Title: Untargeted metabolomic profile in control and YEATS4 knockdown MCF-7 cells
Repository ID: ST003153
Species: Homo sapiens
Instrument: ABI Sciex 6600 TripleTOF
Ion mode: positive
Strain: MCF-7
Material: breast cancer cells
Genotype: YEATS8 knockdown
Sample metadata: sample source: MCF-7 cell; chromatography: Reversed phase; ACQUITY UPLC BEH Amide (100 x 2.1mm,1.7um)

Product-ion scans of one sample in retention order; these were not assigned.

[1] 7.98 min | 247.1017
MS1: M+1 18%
230.083 <25>, 228.884 <25>, 227.163 <25>, 227.019 <25>, 224.814 <37>, 222.787 <25>, 221.874 <25>, 162.082 <25>, 149.082 <37>, 148.066 <49>
136.067 <999>, 119.039 <37>, 112.042 <25>, 84.047 <25>

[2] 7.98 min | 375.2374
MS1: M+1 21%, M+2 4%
375.237 <999>, 316.167 <34>, 299.133 <11>, 298.149 <14>, 288.168 <11>, 271.141 <14>, 257.120 <11>, 246.190 <77>, 228.177 <134>, 187.113 <34>
169.102 <225>, 152.074 <31>, 151.091 <11>, 141.106 <11>, 129.102 <13>, 127.090 <53>, 117.107 <197>, 110.062 <12>, 100.078 <446>, 85.056 <15>
84.081 <20>, 82.065 <19>, 60.081 <61>, 58.065 <35>

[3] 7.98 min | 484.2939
484.300 <999>, 409.100 <48>, 375.240 <749>, 369.253 <48>, 355.092 <144>, 351.263 <72>, 316.164 <48>, 246.179 <120>, 235.025 <72>, 231.056 <48>
228.181 <96>, 211.026 <48>, 202.783 <24>, 199.077 <48>, 187.108 <72>, 184.077 <24>, 179.059 <24>, 177.041 <96>, 169.097 <96>, 152.075 <24>
142.946 <24>, 136.994 <24>, 127.087 <48>, 117.103 <96>, 110.062 <48>, 100.083 <72>, 84.085 <48>, 60.079 <48>

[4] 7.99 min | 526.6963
510.040 <51>, 493.117 <51>, 487.109 <51>, 484.309 <103>, 355.087 <51>, 267.074 <26>, 265.091 <26>, 261.097 <26>, 247.252 <26>, 245.181 <51>
243.058 <26>, 241.090 <51>, 235.010 <26>, 231.054 <51>, 211.077 <26>, 206.060 <77>, 204.039 <26>, 199.077 <51>, 196.069 <26>, 194.998 <26>
184.081 <51>, 183.167 <26>, 181.099 <51>, 180.093 <999>, 176.966 <26>, 141.843 <51>, 120.052 <51>, 86.100 <51>

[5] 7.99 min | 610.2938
601.301 <803>, 415.039 <401>, 355.082 <999>, 308.095 <401>, 296.138 <201>, 281.944 <201>, 281.060 <201>, 241.055 <201>, 221.094 <201>, 211.089 <201>
209.105 <201>, 208.114 <201>, 186.077 <201>, 184.073 <602>, 181.109 <201>, 180.838 <201>, 180.104 <201>, 179.055 <201>, 177.037 <201>, 173.104 <201>
149.919 <201>, 148.062 <401>, 143.128 <201>, 132.905 <201>, 130.053 <201>, 127.146 <201>, 84.096 <201>, 79.957 <201>

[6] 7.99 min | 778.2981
778.310 <999>, 773.714 <160>, 631.254 <239>, 620.373 <160>, 535.182 <160>, 399.964 <80>, 388.155 <160>, 357.312 <80>, 357.015 <80>, 355.079 <160>
342.791 <80>, 341.076 <80>, 259.105 <160>, 249.116 <239>, 244.106 <80>, 242.090 <80>, 232.025 <80>, 221.098 <80>, 215.057 <80>, 213.777 <80>
210.247 <80>, 209.148 <80>, 198.095 <80>, 191.979 <80>, 188.844 <80>, 184.086 <80>, 86.097 <319>, 84.085 <160>

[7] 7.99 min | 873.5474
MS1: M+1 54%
873.556 <999>, 870.833 <23>, 868.140 <23>, 778.306 <45>, 727.166 <23>, 612.825 <23>, 452.445 <11>, 451.017 <11>, 445.311 <11>, 444.140 <11>
397.298 <11>, 350.957 <11>, 348.689 <11>, 347.121 <11>, 344.192 <11>, 317.775 <11>, 313.076 <11>, 299.142 <11>, 297.247 <11>, 280.825 <11>
249.891 <11>, 248.046 <11>, 245.084 <11>, 224.810 <11>, 223.155 <11>, 213.095 <11>, 184.079 <23>, 84.045 <23>

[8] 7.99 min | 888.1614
888.150 <251>, 874.133 <193>, 873.818 <241>, 873.535 <413>, 873.303 <96>, 732.090 <48>, 731.219 <48>, 727.731 <48>, 726.984 <48>, 724.437 <48>
712.124 <999>, 703.193 <48>, 632.127 <96>, 583.070 <48>, 580.111 <48>, 572.611 <48>, 565.888 <48>, 561.577 <48>, 550.116 <48>, 548.624 <48>
308.102 <284>, 301.751 <48>, 294.981 <48>, 273.727 <48>, 249.081 <48>, 248.004 <48>, 233.904 <48>, 184.083 <96>

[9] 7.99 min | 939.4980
939.500 <999>, 888.821 <154>, 877.223 <154>, 733.391 <154>, 712.124 <154>, 628.373 <77>, 627.228 <77>, 538.862 <154>, 515.852 <77>, 490.207 <77>
462.935 <77>, 417.112 <77>, 409.131 <77>, 378.828 <77>, 358.187 <77>, 357.118 <77>, 355.174 <77>, 343.937 <77>, 268.010 <77>, 267.092 <77>
240.205 <77>, 221.754 <77>, 219.781 <77>, 211.257 <77>, 209.992 <77>, 204.091 <77>, 185.923 <77>, 184.075 <77>

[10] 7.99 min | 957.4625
951.799 <666>, 940.064 <666>, 939.517 <999>, 939.172 <666>, 913.415 <999>, 828.374 <333>, 823.523 <333>, 800.989 <666>, 642.038 <333>, 637.992 <333>
603.751 <333>, 576.971 <333>, 564.318 <333>, 563.227 <333>, 547.410 <333>, 506.890 <333>, 350.073 <333>, 320.917 <333>, 302.105 <333>, 276.302 <333>
274.111 <333>, 268.251 <333>, 266.966 <666>, 264.876 <666>, 262.120 <333>, 255.049 <333>, 227.863 <333>, 184.081 <333>

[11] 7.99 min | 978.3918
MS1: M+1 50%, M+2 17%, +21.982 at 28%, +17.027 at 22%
978.387 <999>, 976.168 <22>, 975.387 <22>, 969.987 <22>, 962.508 <22>, 960.373 <33>, 955.983 <22>, 938.333 <22>, 932.418 <22>, 911.742 <22>
816.336 <63>, 792.271 <22>, 716.868 <22>, 654.252 <22>, 528.208 <188>, 451.187 <83>, 415.157 <44>, 397.150 <22>, 366.157 <44>, 356.128 <22>
223.117 <22>, 204.093 <55>, 184.084 <33>, 168.071 <22>, 138.062 <33>, 96.061 <22>, 87.973 <22>, 74.061 <22>

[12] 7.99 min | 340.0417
340.041 <55>, 322.031 <245>, 280.971 <120>, 262.956 <999>, 259.078 <22>, 244.946 <22>, 236.940 <92>, 226.283 <22>, 224.147 <22>, 218.930 <81>
213.070 <22>, 191.087 <22>, 185.081 <33>, 184.081 <44>, 183.155 <22>, 170.894 <22>, 166.071 <22>, 162.955 <22>, 131.048 <33>, 130.056 <22>
104.109 <44>, 86.100 <476>, 84.050 <22>, 71.075 <55>, 60.085 <22>

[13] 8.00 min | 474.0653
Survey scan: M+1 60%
394.106 <776>, 376.248 <999>, 376.084 <535>, 340.038 <267>, 280.961 <267>, 274.167 <134>, 272.155 <134>, 266.709 <134>, 264.190 <134>, 262.958 <267>
236.934 <134>, 232.111 <134>, 228.192 <267>, 227.163 <134>, 221.131 <134>, 218.928 <134>, 214.828 <134>, 209.862 <134>, 206.056 <134>, 184.083 <267>
182.090 <668>, 176.172 <134>, 171.190 <134>, 159.014 <134>, 152.037 <134>, 136.040 <134>, 130.059 <134>, 97.054 <267>

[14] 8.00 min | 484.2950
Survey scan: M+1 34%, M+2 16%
484.294 <999>, 422.702 <15>, 415.432 <15>, 409.108 <15>, 386.004 <15>, 369.267 <30>, 355.421 <15>, 355.089 <99>, 351.260 <95>, 312.931 <15>
311.251 <15>, 288.080 <22>, 265.048 <15>, 240.174 <15>, 235.034 <30>, 231.048 <51>, 223.150 <15>, 209.003 <15>, 199.077 <7>, 177.043 <30>
160.047 <7>, 154.070 <7>, 152.056 <15>, 130.056 <15>, 112.051 <15>, 84.084 <22>, 70.066 <15>, 65.001 <15>

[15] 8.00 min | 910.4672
910.478 <999>, 907.851 <100>, 892.373 <149>, 892.100 <100>, 812.730 <100>, 734.118 <100>, 708.285 <149>, 706.416 <100>, 654.141 <100>, 646.582 <100>
643.370 <100>, 563.104 <100>, 548.285 <100>, 484.303 <295>, 398.364 <100>, 361.431 <50>, 361.100 <50>, 356.699 <50>, 355.103 <50>, 353.331 <50>
351.131 <100>, 341.746 <50>, 316.157 <149>, 307.328 <100>, 273.932 <100>, 264.222 <50>, 204.097 <149>, 184.071 <100>

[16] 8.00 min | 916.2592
911.085 <307>, 910.869 <999>, 910.678 <615>, 910.483 <461>, 908.410 <307>, 899.225 <307>, 893.578 <307>, 880.123 <307>, 855.273 <307>, 804.936 <307>
792.200 <307>, 787.208 <307>, 776.002 <307>, 762.380 <307>, 740.686 <307>, 713.152 <307>, 677.732 <307>, 646.718 <307>, 550.159 <615>, 509.349 <307>
476.866 <307>, 384.165 <307>, 204.087 <307>, 201.999 <307>, 184.081 <461>, 72.084 <307>, 70.070 <307>, 64.046 <307>

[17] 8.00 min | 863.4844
804.448 <357>, 804.113 <268>, 799.493 <357>, 785.449 <357>, 785.118 <268>, 756.098 <268>, 755.758 <678>, 755.422 <446>, 737.769 <268>, 732.416 <268>
732.070 <268>, 731.754 <357>, 709.395 <268>, 709.084 <357>, 708.748 <268>, 676.048 <999>, 675.723 <268>, 669.905 <268>, 652.383 <268>, 652.017 <357>
287.148 <179>, 240.141 <179>, 212.113 <179>, 200.109 <268>, 143.124 <179>, 101.076 <268>, 84.049 <179>, 72.086 <268>

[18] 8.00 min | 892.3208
892.325 <999>, 881.490 <136>, 827.782 <136>, 785.476 <136>, 756.078 <68>, 755.750 <136>, 755.418 <136>, 751.760 <68>, 731.743 <205>, 701.344 <136>
680.349 <136>, 652.035 <136>, 609.006 <136>, 451.939 <136>, 415.402 <68>, 398.214 <68>, 395.038 <68>, 383.432 <68>, 373.363 <68>, 361.150 <68>
341.148 <68>, 337.751 <68>, 331.135 <68>, 292.091 <68>, 272.266 <68>, 197.936 <136>, 185.887 <136>, 104.109 <136>

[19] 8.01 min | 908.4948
908.489 <999>, 902.999 <19>, 902.839 <19>, 902.678 <19>, 902.501 <19>, 898.528 <19>, 892.434 <19>, 892.321 <19>, 891.998 <19>, 874.826 <19>
868.387 <19>, 856.805 <19>, 811.031 <19>, 807.884 <19>, 787.553 <19>, 730.504 <19>, 573.263 <19>, 547.748 <19>, 524.757 <9>, 523.775 <9>
522.821 <9>, 521.995 <9>, 400.996 <19>, 288.110 <19>, 285.946 <19>, 221.001 <19>, 204.097 <19>, 184.082 <19>

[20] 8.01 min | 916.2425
916.249 <628>, 908.832 <628>, 908.489 <999>, 908.171 <251>, 900.062 <251>, 855.214 <251>, 818.239 <251>, 671.776 <251>, 613.179 <377>, 550.145 <251>
498.273 <126>, 494.115 <126>, 491.984 <126>, 436.276 <126>, 435.686 <126>, 349.035 <126>, 274.108 <251>, 272.779 <251>, 263.065 <126>, 262.065 <126>
261.726 <251>, 254.196 <126>, 248.054 <126>, 243.020 <126>, 240.137 <251>, 232.046 <126>, 226.135 <126>, 70.066 <251>

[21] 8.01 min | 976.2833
976.281 <999>, 974.411 <290>, 974.297 <193>, 973.157 <193>, 916.466 <290>, 878.196 <193>, 851.486 <193>, 755.750 <290>, 696.332 <97>, 657.393 <193>
548.113 <97>, 545.274 <97>, 536.495 <97>, 534.885 <97>, 528.475 <97>, 527.423 <97>, 342.249 <97>, 331.289 <97>, 314.307 <97>, 313.083 <97>
304.342 <97>, 301.809 <97>, 300.188 <97>, 299.312 <97>, 294.165 <97>, 272.176 <193>, 204.099 <193>, 184.084 <193>

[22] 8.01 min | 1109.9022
1109.911 <999>, 1106.911 <30>, 1106.734 <30>, 1106.178 <30>, 1106.023 <30>, 1013.501 <30>, 1012.066 <30>, 993.876 <45>, 976.918 <30>, 976.799 <30>
976.689 <45>, 976.540 <166>, 976.417 <60>, 976.285 <75>, 976.162 <114>, 964.264 <30>, 914.038 <30>, 880.367 <30>, 850.936 <30>, 848.990 <30>
778.105 <30>, 761.250 <30>, 745.412 <30>, 620.827 <30>, 446.236 <30>, 242.009 <30>, 184.077 <45>, 84.048 <30>

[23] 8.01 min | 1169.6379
1110.618 <89>, 1110.468 <236>, 1110.337 <845>, 1110.210 <954>, 1110.051 <999>, 1109.906 <148>, 1033.721 <59>, 894.938 <59>, 733.614 <59>, 688.718 <59>
555.127 <59>, 513.550 <59>, 415.164 <59>, 413.282 <30>, 409.932 <30>, 408.045 <30>, 407.707 <30>, 402.816 <30>, 402.288 <30>, 400.045 <59>
397.362 <59>, 397.063 <30>, 393.829 <30>, 293.729 <30>, 285.302 <30>, 208.100 <59>, 191.224 <59>, 184.082 <59>

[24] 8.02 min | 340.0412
322.031 <124>, 280.966 <47>, 262.953 <999>, 236.933 <79>, 218.927 <79>, 201.057 <32>, 185.090 <32>, 184.086 <47>, 181.059 <32>, 149.032 <63>
136.930 <32>, 86.098 <271>, 71.073 <47>

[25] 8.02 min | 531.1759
184.078 <999>, 86.098 <29>

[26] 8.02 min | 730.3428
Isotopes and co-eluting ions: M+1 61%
656.813 <425>, 632.843 <283>, 561.253 <283>, 559.287 <283>, 508.242 <283>, 445.206 <425>, 428.223 <142>, 427.212 <283>, 424.845 <142>, 420.240 <142>
413.214 <142>, 412.314 <142>, 412.200 <142>, 403.290 <142>, 396.035 <142>, 391.176 <142>, 381.922 <283>, 378.188 <142>, 370.929 <142>, 367.144 <142>
366.054 <142>, 365.189 <142>, 298.148 <283>, 277.113 <425>, 259.100 <283>, 184.080 <999>, 102.060 <283>, 70.064 <425>

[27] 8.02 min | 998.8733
998.871 <999>, 939.390 <18>, 900.931 <18>, 861.204 <18>, 828.061 <9>, 821.196 <18>, 816.937 <9>, 815.495 <9>, 813.935 <18>, 813.758 <9>
813.314 <9>, 791.819 <18>, 730.656 <28>, 591.034 <18>, 406.151 <9>, 404.812 <9>, 401.750 <9>, 384.079 <9>, 365.205 <9>, 364.888 <9>
353.874 <9>, 345.206 <9>, 297.903 <9>, 296.740 <9>, 245.786 <9>, 241.251 <9>, 221.869 <9>, 184.077 <18>

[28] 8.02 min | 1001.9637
1001.960 <444>, 999.208 <555>, 999.048 <222>, 998.862 <999>, 998.529 <333>, 995.294 <222>, 989.875 <222>, 988.283 <222>, 980.061 <222>, 972.565 <222>
958.447 <222>, 957.747 <222>, 954.952 <222>, 954.583 <222>, 954.271 <222>, 912.301 <222>, 901.463 <333>, 900.948 <333>, 862.648 <222>, 819.143 <222>
545.763 <222>, 309.940 <111>, 306.958 <111>, 306.771 <111>, 305.814 <111>, 304.852 <111>, 263.008 <222>, 184.082 <222>

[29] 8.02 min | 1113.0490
1113.064 <999>, 1110.042 <85>, 1102.105 <85>, 1064.107 <85>, 1002.298 <85>, 1001.956 <85>, 1001.809 <85>, 999.128 <85>, 998.977 <85>, 980.043 <85>
799.481 <85>, 770.717 <85>, 621.009 <42>, 616.231 <42>, 612.817 <42>, 605.263 <42>, 604.783 <42>, 603.539 <42>, 601.917 <42>, 595.775 <42>
594.496 <42>, 591.649 <42>, 591.116 <42>, 560.701 <85>, 447.085 <85>, 196.230 <85>, 168.146 <85>, 74.082 <85>

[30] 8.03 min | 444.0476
426.187 <31>, 417.812 <31>, 385.703 <31>, 366.926 <31>, 346.053 <46>, 264.128 <46>, 248.105 <31>, 218.109 <31>, 211.032 <31>, 206.068 <46>
195.123 <31>, 184.078 <62>, 178.955 <31>, 152.060 <999>, 135.040 <31>, 97.032 <77>, 86.096 <31>, 85.032 <31>
